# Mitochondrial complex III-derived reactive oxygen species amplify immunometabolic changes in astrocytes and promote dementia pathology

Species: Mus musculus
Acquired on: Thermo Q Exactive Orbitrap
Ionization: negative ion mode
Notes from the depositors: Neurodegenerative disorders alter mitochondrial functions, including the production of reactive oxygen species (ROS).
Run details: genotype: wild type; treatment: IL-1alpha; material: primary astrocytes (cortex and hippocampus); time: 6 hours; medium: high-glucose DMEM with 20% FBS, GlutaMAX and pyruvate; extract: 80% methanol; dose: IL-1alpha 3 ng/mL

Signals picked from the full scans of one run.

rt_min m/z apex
1.83 852.611 6.2e4
1.83 852.574 5.9e4
1.83 437.291 5.5e4
1.83 239.140 5.4e4
1.83 287.143 5.1e4
1.83 417.322 5.1e4
1.83 762.532 4.5e4
1.83 760.514 4.5e4
1.83 415.306 4.4e4
1.83 205.159 4.3e4
1.83 895.625 4.2e4
1.83 166.066 4.1e4
1.83 778.560 4.0e4
1.85 311.295 9.9e4
1.85 297.153 9.5e4
1.85 473.217 8.8e4
1.85 321.174 6.5e4
1.85 233.154 5.5e4
1.85 272.119 5.3e4
1.85 280.135 5.3e4
1.85 716.522 4.7e4
1.85 73.250 4.2e4
1.87 431.220 4.4e5
1.87 122.025 4.1e5
1.87 309.280 1.4e5
1.87 307.264 1.3e5
1.87 465.289 7.1e4
1.87 274.124 6.2e4
1.87 281.242 5.1e4
1.87 297.280 5.1e4
1.87 295.264 4.7e4
1.87 295.093 4.6e4
1.87 393.228 4.5e4
1.87 132.030 3.9e4
1.91 197.808 8.1e4
1.93 301.217 1.5e5
1.95 122.025 3.5e5
1.95 269.248 2.8e5
1.95 259.111 8.9e4
1.97 297.243 2.2e5
1.97 307.145 1.3e5
1.97 305.239 1.2e5
1.97 277.217 1.1e5
1.97 211.134 1.0e5
1.99 145.052 1.8e5
2.01 267.233 2.0e5
2.01 251.201 1.4e5
2.01 270.252 6.1e4
2.01 113.061 4.0e4
2.03 241.217 4.0e5
2.03 249.186 1.2e5
2.03 295.069 6.9e4
2.05 269.212 1.8e5
2.05 299.259 1.2e5
2.05 195.139 9.5e4
2.05 225.186 8.8e4
2.05 277.144 7.5e4
2.05 319.227 4.8e4
2.05 311.223 4.4e4
2.07 155.071 4.8e4
2.07 353.048 4.8e4
2.07 295.227 4.0e4
2.09 233.046 3.8e5
2.09 339.181 4.1e4
2.11 582.377 3.8e5
2.11 602.346 8.1e4
2.11 195.811 5.2e4
2.11 225.062 4.6e4
2.14 213.186 1.6e5
2.14 293.176 1.4e5
2.16 271.228 1.3e5
2.16 241.181 6.6e4
2.18 583.380 1.2e5
2.18 269.139 5.1e4
2.18 568.361 4.9e4
2.20 85.004 5.9e5
2.20 135.020 4.7e5
2.20 122.025 4.1e5
2.20 580.361 2.9e5
2.20 103.015 1.9e5
2.20 79.030 9.9e4
2.20 144.041 6.0e4
2.20 464.314 5.7e4
2.20 482.294 5.1e4
2.20 89.014 4.6e4
2.20 556.351 4.3e4
2.20 197.154 4.1e4
2.20 578.346 4.1e4
2.22 160.063 5.9e5
2.22 187.062 5.6e5
2.22 184.063 5.1e5
2.22 191.094 4.3e5
2.22 203.094 3.8e5
2.22 188.094 3.6e5
2.22 173.047 3.3e5
2.22 158.047 3.3e5
2.22 228.089 3.2e5
2.22 172.958 2.7e5
2.22 211.074 2.5e5
2.22 120.020 2.1e5
